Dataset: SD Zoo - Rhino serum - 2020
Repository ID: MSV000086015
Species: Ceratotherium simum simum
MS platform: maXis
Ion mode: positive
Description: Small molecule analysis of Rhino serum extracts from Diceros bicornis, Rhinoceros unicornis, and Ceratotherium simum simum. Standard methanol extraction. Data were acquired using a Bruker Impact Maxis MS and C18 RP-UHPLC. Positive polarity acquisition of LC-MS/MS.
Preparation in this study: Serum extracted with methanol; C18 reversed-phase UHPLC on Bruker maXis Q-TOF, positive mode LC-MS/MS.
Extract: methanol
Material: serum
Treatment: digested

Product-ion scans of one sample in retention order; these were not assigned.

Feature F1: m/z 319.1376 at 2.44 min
159.0107 = 5%, 261.1320 = 27%, 319.1354 = 100%

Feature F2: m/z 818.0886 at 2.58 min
195.1045 = 5%, 197.0686 = 100%, 198.0723 = 13%, 644.0104 = 15%

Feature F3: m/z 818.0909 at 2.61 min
197.0691 = 100%, 198.0701 = 16%, 644.0120 = 10%, 645.0040 = 3%

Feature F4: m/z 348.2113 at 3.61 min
84.0816 = 13%, 133.0846 = 5%, 143.0956 = 7%, 166.1582 = 6%, 184.1697 = 100%, 185.1739 = 14%, 191.0656 = 7%

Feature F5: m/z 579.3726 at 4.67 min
579.1687 = 2%, 579.3701 = 100%

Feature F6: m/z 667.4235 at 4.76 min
667.4230 = 100%

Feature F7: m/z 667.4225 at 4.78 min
341.1562 = 2%, 667.4241 = 100%

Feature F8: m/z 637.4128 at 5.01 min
349.1765 = 3%, 635.3734 = 4%, 637.4148 = 100%

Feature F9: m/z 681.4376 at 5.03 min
123.0435 = 4%, 681.4376 = 100%

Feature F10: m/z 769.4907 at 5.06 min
123.0399 = 6%, 385.0747 = 5%, 549.6613 = 5%, 731.3975 = 5%, 769.4982 = 100%

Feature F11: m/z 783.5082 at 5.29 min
191.0329 = 4%, 221.1170 = 4%, 783.5068 = 100%

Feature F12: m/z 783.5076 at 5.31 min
441.0725 = 5%, 783.5071 = 100%

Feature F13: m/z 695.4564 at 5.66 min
498.2866 = 4%, 695.4556 = 100%

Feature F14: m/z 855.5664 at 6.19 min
267.1192 = 2%, 355.5549 = 2%, 437.2201 = 2%, 855.5685 = 100%

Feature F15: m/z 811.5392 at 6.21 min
811.1618 = 2%, 811.5395 = 100%

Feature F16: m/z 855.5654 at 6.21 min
123.0423 = 2%, 369.1872 = 2%, 437.1987 = 2%, 443.2282 = 3%, 855.5673 = 100%

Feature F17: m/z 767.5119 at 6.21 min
133.0857 = 2%, 237.1055 = 2%, 259.1388 = 2%, 437.1974 = 2%, 765.4928 = 2%, 767.5137 = 100%

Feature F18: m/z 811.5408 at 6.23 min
103.0759 = 2%, 193.0851 = 3%, 437.2038 = 2%, 811.5402 = 100%

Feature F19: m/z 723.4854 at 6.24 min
103.0748 = 3%, 369.1884 = 2%, 437.1945 = 8%, 721.4553 = 3%, 723.4882 = 100%

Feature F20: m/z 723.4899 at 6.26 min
133.0868 = 1%, 191.1275 = 2%, 723.4901 = 100%

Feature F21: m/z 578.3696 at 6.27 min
80.9477 = 3%, 89.0580 = 4%, 133.0860 = 6%, 367.1757 = 3%, 575.3093 = 3%, 578.3648 = 100%

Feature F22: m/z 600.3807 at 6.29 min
89.0604 = 9%, 102.0987 = 3%, 123.0414 = 5%, 133.0854 = 6%, 159.1395 = 3%, 256.0648 = 3%, 361.1322 = 9%, 362.1321 = 4%, 597.3817 = 3%, 600.3781 = 100%

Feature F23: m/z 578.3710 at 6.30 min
123.0416 = 3%, 133.0846 = 5%, 161.1176 = 2%, 364.1756 = 2%, 425.1645 = 2%, 475.3049 = 3%, 575.3489 = 7%, 578.3672 = 100%

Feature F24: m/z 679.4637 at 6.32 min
103.0740 = 2%, 197.0771 = 2%, 677.4083 = 2%, 679.4640 = 100%

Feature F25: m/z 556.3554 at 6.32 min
89.0583 = 3%, 133.0851 = 4%, 145.1254 = 3%, 177.1149 = 4%, 181.0861 = 3%, 197.0778 = 3%, 237.1118 = 3%, 553.3469 = 4%, 554.3404 = 3%, 556.3508 = 100%

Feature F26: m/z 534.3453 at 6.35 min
89.0578 = 3%, 123.0415 = 2%, 133.0868 = 5%, 147.1025 = 3%, 531.3228 = 6%, 534.3398 = 100%

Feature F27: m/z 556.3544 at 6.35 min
89.0591 = 3%, 123.0455 = 3%, 177.1098 = 4%, 181.0863 = 4%, 237.1105 = 4%, 300.0401 = 3%, 553.3307 = 4%, 554.0126 = 3%, 554.3432 = 3%, 556.3519 = 100%

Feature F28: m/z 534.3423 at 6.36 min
89.0590 = 6%, 123.0416 = 4%, 123.0825 = 3%, 131.0692 = 2%, 193.0856 = 3%, 237.1062 = 3%, 311.1489 = 3%, 531.3299 = 6%, 531.8255 = 4%, 534.3394 = 100%

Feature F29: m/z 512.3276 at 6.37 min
89.0603 = 4%, 133.0875 = 6%, 137.0583 = 3%, 169.0865 = 3%, 179.1144 = 4%, 181.0822 = 3%, 417.1528 = 3%, 509.3174 = 9%, 509.8184 = 6%, 512.3271 = 100%

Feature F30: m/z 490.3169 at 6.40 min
89.0602 = 3%, 101.0624 = 4%, 209.0741 = 3%, 419.1759 = 4%, 421.1389 = 3%, 423.1704 = 5%, 487.3047 = 5%, 487.8098 = 5%, 490.3125 = 100%

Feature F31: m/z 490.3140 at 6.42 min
89.0609 = 6%, 123.0785 = 4%, 133.0808 = 5%, 137.0562 = 5%, 197.0809 = 5%, 217.1827 = 5%, 357.1527 = 4%, 405.1534 = 8%, 490.3143 = 100%

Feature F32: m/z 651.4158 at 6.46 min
89.0605 = 8%, 101.0957 = 3%, 133.0862 = 5%, 145.1225 = 3%, 357.1488 = 3%, 648.3928 = 3%, 648.8997 = 3%, 649.3448 = 2%, 649.4096 = 3%, 651.4117 = 100%

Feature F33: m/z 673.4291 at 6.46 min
89.0590 = 5%, 145.1215 = 3%, 177.1195 = 3%, 181.0820 = 3%, 195.0996 = 3%, 311.1467 = 3%, 607.8798 = 2%, 673.4280 = 100%

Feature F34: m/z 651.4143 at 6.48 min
89.0607 = 3%, 103.0779 = 2%, 145.1222 = 3%, 295.1517 = 3%, 318.2421 = 3%, 333.1918 = 2%, 357.1509 = 4%, 648.4037 = 2%, 649.4156 = 3%, 651.4135 = 100%

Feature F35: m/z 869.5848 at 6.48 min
89.0612 = 3%, 191.1319 = 2%, 869.5836 = 100%

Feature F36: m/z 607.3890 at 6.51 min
89.0581 = 5%, 101.0960 = 2%, 133.0862 = 5%, 147.1024 = 2%, 311.1415 = 2%, 329.2058 = 4%, 335.1984 = 3%, 604.3693 = 2%, 605.3871 = 2%, 607.3860 = 100%

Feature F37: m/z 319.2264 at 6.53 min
82.0651 = 11%, 95.0744 = 7%, 109.1000 = 5%, 110.9792 = 5%, 250.2556 = 7%, 262.2540 = 100%, 278.1104 = 7%, 319.2300 = 11%

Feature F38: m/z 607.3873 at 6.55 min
89.0581 = 5%, 97.0628 = 2%, 145.1243 = 2%, 195.1013 = 3%, 318.2459 = 2%, 353.1993 = 2%, 588.0306 = 2%, 604.3573 = 2%, 605.3889 = 2%, 607.3859 = 100%

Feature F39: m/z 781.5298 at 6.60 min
123.0432 = 3%, 147.1064 = 4%, 159.1392 = 3%, 269.1455 = 3%, 307.1547 = 3%, 709.2974 = 3%, 781.5325 = 100%

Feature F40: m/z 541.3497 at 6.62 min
89.0591 = 4%, 103.0762 = 3%, 133.0856 = 3%, 137.0575 = 2%, 147.0997 = 2%, 159.1387 = 3%, 181.0853 = 3%, 237.1137 = 2%, 539.3354 = 4%, 541.3486 = 100%

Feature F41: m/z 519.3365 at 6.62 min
89.0602 = 4%, 103.0775 = 2%, 115.1124 = 2%, 129.0930 = 3%, 133.0844 = 5%, 165.0509 = 2%, 403.2354 = 2%, 517.3145 = 2%, 519.3341 = 100%

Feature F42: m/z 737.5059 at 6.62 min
98.9767 = 3%, 133.0866 = 6%, 137.0569 = 2%, 159.1357 = 3%, 164.1098 = 2%, 209.0791 = 2%, 239.1269 = 2%, 438.2956 = 2%, 737.5042 = 100%

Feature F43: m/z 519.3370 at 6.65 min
89.0599 = 5%, 101.0948 = 4%, 133.0844 = 4%, 137.0588 = 2%, 159.1383 = 4%, 195.1008 = 2%, 197.0809 = 3%, 281.1411 = 2%, 331.1664 = 2%, 519.3355 = 100%

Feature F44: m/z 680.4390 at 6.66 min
89.0584 = 3%, 133.0871 = 6%, 158.9664 = 2%, 208.1349 = 2%, 213.1085 = 2%, 223.0902 = 2%, 318.2422 = 2%, 325.1638 = 3%, 350.2699 = 7%, 680.4348 = 100%

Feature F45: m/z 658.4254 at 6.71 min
89.0579 = 4%, 103.0771 = 1%, 133.0840 = 2%, 320.2609 = 2%, 339.1951 = 2%, 365.1348 = 3%, 409.1437 = 2%, 655.4033 = 2%, 656.0631 = 2%, 658.4219 = 100%

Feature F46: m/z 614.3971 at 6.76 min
89.0604 = 5%, 101.0597 = 2%, 123.0413 = 2%, 133.0853 = 4%, 137.0569 = 2%, 147.1016 = 2%, 193.0844 = 2%, 317.2108 = 4%, 320.2571 = 2%, 614.3953 = 100%

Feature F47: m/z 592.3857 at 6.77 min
89.0602 = 4%, 101.0581 = 2%, 123.0809 = 1%, 129.0912 = 1%, 133.0858 = 3%, 147.1026 = 1%, 203.1665 = 1%, 589.3729 = 2%, 589.8759 = 1%, 592.3823 = 100%

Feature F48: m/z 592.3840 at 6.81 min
89.0592 = 4%, 103.0747 = 2%, 131.0690 = 2%, 133.0860 = 6%, 145.1218 = 2%, 159.1407 = 2%, 589.3718 = 2%, 590.3190 = 2%, 590.3683 = 3%, 592.3826 = 100%

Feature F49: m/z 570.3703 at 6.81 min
84.9178 = 2%, 87.0405 = 2%, 89.0606 = 5%, 103.0746 = 4%, 133.0866 = 5%, 151.0742 = 3%, 158.0959 = 2%, 279.1203 = 2%, 568.6750 = 2%, 570.3668 = 100%

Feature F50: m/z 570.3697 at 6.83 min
89.0597 = 3%, 101.0958 = 3%, 133.0868 = 4%, 147.0997 = 2%, 159.1394 = 4%, 293.1371 = 2%, 567.3531 = 4%, 567.8620 = 2%, 568.3494 = 2%, 570.3693 = 100%

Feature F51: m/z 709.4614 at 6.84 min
89.0598 = 4%, 133.0867 = 2%, 147.1023 = 2%, 159.1367 = 4%, 177.1102 = 2%, 209.0789 = 2%, 237.1122 = 2%, 351.1872 = 2%, 353.1624 = 2%, 709.4551 = 100%

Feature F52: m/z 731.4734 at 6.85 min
89.0581 = 3%, 101.0950 = 3%, 123.0363 = 3%, 133.0892 = 3%, 137.0641 = 3%, 177.1115 = 3%, 665.9452 = 3%, 728.4627 = 5%, 729.4725 = 5%, 731.4693 = 100%

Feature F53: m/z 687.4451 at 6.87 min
89.0578 = 2%, 103.0756 = 3%, 123.0418 = 2%, 133.0879 = 5%, 177.1115 = 3%, 371.1733 = 2%, 684.4485 = 2%, 685.4202 = 4%, 685.7717 = 2%, 687.4438 = 100%

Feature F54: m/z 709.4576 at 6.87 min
87.0464 = 3%, 103.0787 = 3%, 133.0846 = 5%, 147.1048 = 2%, 164.9259 = 2%, 191.1307 = 2%, 277.1436 = 2%, 315.1774 = 2%, 707.4935 = 3%, 709.4530 = 100%

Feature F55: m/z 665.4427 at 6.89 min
89.0612 = 6%, 103.0737 = 1%, 133.0877 = 6%, 147.1007 = 2%, 177.1156 = 1%, 205.1464 = 1%, 371.1767 = 2%, 662.4305 = 1%, 663.4364 = 2%, 665.4365 = 100%

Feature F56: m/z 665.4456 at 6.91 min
87.0451 = 2%, 89.0609 = 4%, 103.0801 = 3%, 133.0894 = 2%, 137.0616 = 2%, 145.1251 = 2%, 163.0799 = 2%, 223.0983 = 2%, 371.1716 = 3%, 665.4425 = 100%

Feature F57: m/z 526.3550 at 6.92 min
89.0619 = 2%, 133.0900 = 5%, 223.1008 = 3%, 351.1859 = 3%, 523.3070 = 2%, 523.3465 = 6%, 524.3390 = 4%, 526.3530 = 100%

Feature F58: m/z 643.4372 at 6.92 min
89.0626 = 2%, 123.0451 = 2%, 133.0895 = 4%, 191.1340 = 3%, 197.0823 = 3%, 205.1459 = 2%, 640.4153 = 4%, 641.4211 = 4%, 641.7533 = 4%, 643.4312 = 100%

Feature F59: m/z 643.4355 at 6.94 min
89.0606 = 2%, 101.0644 = 3%, 103.0756 = 2%, 129.0961 = 2%, 301.1490 = 2%, 345.2461 = 3%, 371.1740 = 2%, 561.4196 = 2%, 641.7626 = 2%, 643.4326 = 100%

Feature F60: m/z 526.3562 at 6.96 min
89.0606 = 7%, 90.0685 = 4%, 109.1045 = 4%, 123.0429 = 4%, 133.0901 = 5%, 139.0766 = 4%, 223.1037 = 4%, 323.1532 = 4%, 523.3398 = 6%, 526.3535 = 100%

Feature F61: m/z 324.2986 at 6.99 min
82.0672 = 4%, 252.2752 = 12%, 264.2755 = 100%, 265.2791 = 20%

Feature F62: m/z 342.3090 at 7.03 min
252.2754 = 12%, 264.2751 = 100%, 265.2783 = 19%, 282.2863 = 3%

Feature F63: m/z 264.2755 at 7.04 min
67.0562 = 3%, 79.0554 = 4%, 82.0666 = 13%, 94.0690 = 4%, 95.0753 = 8%, 96.0832 = 11%, 110.0995 = 4%, 121.1026 = 6%, 149.1344 = 4%, 264.2749 = 100%

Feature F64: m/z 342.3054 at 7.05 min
252.2718 = 11%, 264.2725 = 100%, 265.2762 = 18%

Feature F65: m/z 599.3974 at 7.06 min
89.0597 = 4%, 103.0755 = 3%, 133.0879 = 4%, 147.1027 = 4%, 237.1138 = 2%, 295.1524 = 3%, 596.3938 = 23%, 597.3929 = 7%, 597.8947 = 3%, 599.3953 = 100%

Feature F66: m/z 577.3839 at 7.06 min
89.0600 = 4%, 133.0868 = 4%, 177.1142 = 4%, 179.0700 = 2%, 181.0872 = 2%, 195.0987 = 2%, 345.2416 = 2%, 574.3694 = 2%, 575.3847 = 3%, 577.3826 = 100%

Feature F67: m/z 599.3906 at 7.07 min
89.0582 = 3%, 101.0583 = 5%, 103.0760 = 3%, 123.0416 = 4%, 133.0868 = 6%, 181.0842 = 5%, 596.3914 = 37%, 597.3340 = 3%, 597.3842 = 13%, 599.3894 = 100%

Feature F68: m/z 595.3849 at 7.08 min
89.0603 = 4%, 123.0403 = 2%, 195.1023 = 2%, 237.1118 = 3%, 253.1001 = 2%, 510.5817 = 2%, 592.7047 = 9%, 593.0468 = 11%, 593.3708 = 7%, 595.3839 = 100%

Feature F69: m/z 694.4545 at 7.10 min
89.0616 = 4%, 133.0865 = 3%, 137.0596 = 2%, 147.1050 = 3%, 159.1384 = 3%, 177.1109 = 3%, 197.0791 = 2%, 235.1354 = 2%, 691.4205 = 3%, 694.4495 = 100%

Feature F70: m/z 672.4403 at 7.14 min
89.0596 = 7%, 103.0757 = 3%, 133.0873 = 5%, 177.1091 = 3%, 181.0865 = 2%, 197.1149 = 2%, 337.1295 = 2%, 385.1806 = 3%, 670.7568 = 6%, 672.4368 = 100%

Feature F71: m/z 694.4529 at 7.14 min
89.0573 = 4%, 133.0868 = 3%, 147.1029 = 5%, 191.1259 = 3%, 213.1133 = 3%, 385.1740 = 3%, 550.3257 = 4%, 661.4768 = 3%, 691.4311 = 4%, 694.4501 = 100%

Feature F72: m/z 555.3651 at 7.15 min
89.0585 = 6%, 123.0405 = 4%, 133.0875 = 6%, 147.1030 = 4%, 237.1132 = 8%, 385.1847 = 5%, 513.2651 = 4%, 552.3616 = 12%, 553.3729 = 5%, 555.3632 = 100%

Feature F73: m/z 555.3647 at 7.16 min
89.0592 = 9%, 123.0442 = 4%, 133.0873 = 4%, 237.1110 = 7%, 269.1496 = 4%, 295.1516 = 10%, 513.2607 = 4%, 552.3646 = 7%, 553.3589 = 8%, 555.3646 = 100%

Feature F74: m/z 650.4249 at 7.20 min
89.0612 = 2%, 133.0870 = 2%, 147.1029 = 3%, 159.1378 = 4%, 181.0843 = 2%, 197.0775 = 2%, 351.1815 = 2%, 647.4261 = 2%, 647.9042 = 2%, 650.4237 = 100%

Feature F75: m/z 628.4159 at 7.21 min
89.0596 = 8%, 103.0756 = 3%, 123.0416 = 3%, 133.0860 = 7%, 158.0934 = 4%, 311.1480 = 3%, 385.1804 = 4%, 625.0474 = 5%, 626.7260 = 11%, 628.4105 = 100%

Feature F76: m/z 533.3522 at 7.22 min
133.0915 = 3%, 137.0555 = 8%, 165.0537 = 4%, 205.0848 = 4%, 223.0855 = 4%, 531.3900 = 28%, 533.3472 = 100%

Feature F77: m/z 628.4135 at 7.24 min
89.0605 = 7%, 101.0587 = 3%, 103.0754 = 3%, 123.0440 = 3%, 133.0866 = 8%, 147.1037 = 4%, 343.2170 = 2%, 625.0388 = 3%, 626.7349 = 10%, 628.4126 = 100%

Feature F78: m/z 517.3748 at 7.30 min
89.0614 = 3%, 181.0850 = 5%, 237.1133 = 3%, 269.1346 = 3%, 343.2201 = 3%, 515.3422 = 4%, 517.3725 = 100%

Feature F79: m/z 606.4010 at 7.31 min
89.0603 = 9%, 103.0758 = 4%, 133.0863 = 9%, 143.1065 = 4%, 147.1018 = 5%, 205.1458 = 3%, 237.1115 = 3%, 603.8913 = 3%, 604.3802 = 3%, 606.3989 = 100%

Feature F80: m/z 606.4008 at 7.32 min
89.0590 = 7%, 103.0756 = 5%, 123.0419 = 7%, 133.0851 = 6%, 191.0283 = 3%, 197.0777 = 4%, 199.0961 = 3%, 265.1068 = 3%, 583.0388 = 4%, 606.3947 = 100%

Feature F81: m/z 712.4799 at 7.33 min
133.0850 = 18%, 145.1230 = 12%, 159.1378 = 14%, 351.1876 = 12%, 403.2288 = 12%, 709.3961 = 11%, 709.4415 = 13%, 709.4839 = 10%, 710.4586 = 12%, 712.4719 = 100%

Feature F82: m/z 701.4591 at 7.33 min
89.0579 = 3%, 133.0879 = 11%, 147.1066 = 4%, 181.0815 = 3%, 281.1839 = 4%, 343.2296 = 5%, 385.1891 = 5%, 699.4460 = 13%, 699.7707 = 7%, 701.4596 = 100%

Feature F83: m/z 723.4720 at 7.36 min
89.0605 = 6%, 133.0836 = 6%, 181.0891 = 6%, 271.1159 = 6%, 309.1275 = 5%, 343.2279 = 5%, 345.2377 = 12%, 721.3989 = 6%, 721.5109 = 8%, 723.4716 = 100%

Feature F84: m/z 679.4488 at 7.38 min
89.0580 = 5%, 103.0755 = 8%, 117.0562 = 4%, 133.0857 = 5%, 145.1237 = 4%, 147.1024 = 4%, 159.1398 = 5%, 676.4282 = 4%, 677.3654 = 4%, 679.4443 = 100%

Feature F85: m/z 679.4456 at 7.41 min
95.0863 = 3%, 133.0862 = 5%, 147.1019 = 5%, 187.1167 = 3%, 237.1120 = 3%, 267.1298 = 3%, 295.1494 = 4%, 676.4202 = 3%, 677.4545 = 3%, 679.4437 = 100%

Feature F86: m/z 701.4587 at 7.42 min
101.0963 = 6%, 123.0424 = 8%, 147.1004 = 8%, 177.1103 = 6%, 343.2226 = 6%, 399.2061 = 7%, 698.7767 = 8%, 699.4431 = 15%, 699.7709 = 14%, 701.4593 = 100%

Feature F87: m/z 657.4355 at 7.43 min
89.0611 = 9%, 103.0782 = 3%, 123.0809 = 4%, 133.0869 = 7%, 181.0866 = 5%, 237.1146 = 4%, 654.4108 = 4%, 655.4188 = 8%, 655.7580 = 3%, 657.4313 = 100%

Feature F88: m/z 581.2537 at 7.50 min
89.0603 = 7%, 123.0433 = 4%, 133.0881 = 6%, 191.1328 = 3%, 257.1363 = 3%, 267.1240 = 4%, 283.1244 = 3%, 578.4406 = 3%, 579.3824 = 13%, 581.2538 = 100%

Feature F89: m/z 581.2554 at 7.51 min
123.0437 = 10%, 133.0845 = 8%, 181.0851 = 9%, 211.0941 = 6%, 237.1115 = 10%, 345.2380 = 8%, 578.3112 = 6%, 579.3711 = 23%, 579.5941 = 6%, 581.2538 = 100%

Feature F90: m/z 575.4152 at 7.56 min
89.0607 = 5%, 137.0581 = 4%, 147.1017 = 5%, 159.1402 = 4%, 397.1756 = 4%, 572.6965 = 8%, 573.0338 = 4%, 573.3707 = 10%, 573.6989 = 6%, 575.4156 = 100%

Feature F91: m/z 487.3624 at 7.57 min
178.0999 = 3%, 181.0844 = 3%, 223.0974 = 3%, 237.1119 = 5%, 249.0709 = 3%, 263.1262 = 3%, 487.3636 = 100%

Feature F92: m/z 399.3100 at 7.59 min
121.0622 = 4%, 123.0430 = 10%, 161.1319 = 6%, 165.0537 = 6%, 179.1020 = 4%, 209.0784 = 6%, 267.1240 = 5%, 302.1083 = 4%, 343.2249 = 8%, 399.3094 = 100%

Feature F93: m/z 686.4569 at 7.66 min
89.0601 = 17%, 133.0866 = 12%, 147.1025 = 7%, 205.0799 = 6%, 253.1045 = 8%, 295.1586 = 9%, 374.3034 = 10%, 683.4398 = 7%, 684.7639 = 16%, 686.4494 = 100%

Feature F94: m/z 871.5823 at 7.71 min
111.0839 = 5%, 871.5785 = 100%

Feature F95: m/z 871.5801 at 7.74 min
123.0778 = 4%, 255.1230 = 4%, 309.1688 = 4%, 337.1635 = 5%, 425.2219 = 4%, 869.5141 = 6%, 871.5737 = 100%

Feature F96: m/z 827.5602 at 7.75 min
89.0574 = 4%, 137.0571 = 6%, 159.1445 = 5%, 323.1414 = 3%, 343.2250 = 7%, 825.5321 = 4%, 826.0516 = 3%, 827.5527 = 100%

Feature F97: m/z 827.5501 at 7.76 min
89.0609 = 4%, 211.0953 = 3%, 825.5366 = 8%, 826.0276 = 5%, 827.5509 = 100%

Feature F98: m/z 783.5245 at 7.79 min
123.0435 = 6%, 158.0919 = 4%, 177.1143 = 5%, 197.0780 = 4%, 377.1985 = 6%, 381.1892 = 4%, 397.1966 = 5%, 781.5058 = 11%, 782.0078 = 14%, 783.5255 = 100%

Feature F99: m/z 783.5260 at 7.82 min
137.0587 = 8%, 147.1010 = 7%, 183.0633 = 7%, 191.1284 = 6%, 209.0828 = 7%, 372.2354 = 6%, 781.4274 = 7%, 781.5484 = 8%, 782.0198 = 10%, 783.5228 = 100%

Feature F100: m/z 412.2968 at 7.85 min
95.0833 = 7%, 123.0421 = 17%, 209.0782 = 8%, 267.1192 = 7%, 313.2043 = 14%, 331.2202 = 34%, 353.2728 = 11%, 376.3199 = 100%, 377.3240 = 29%, 378.3386 = 10%
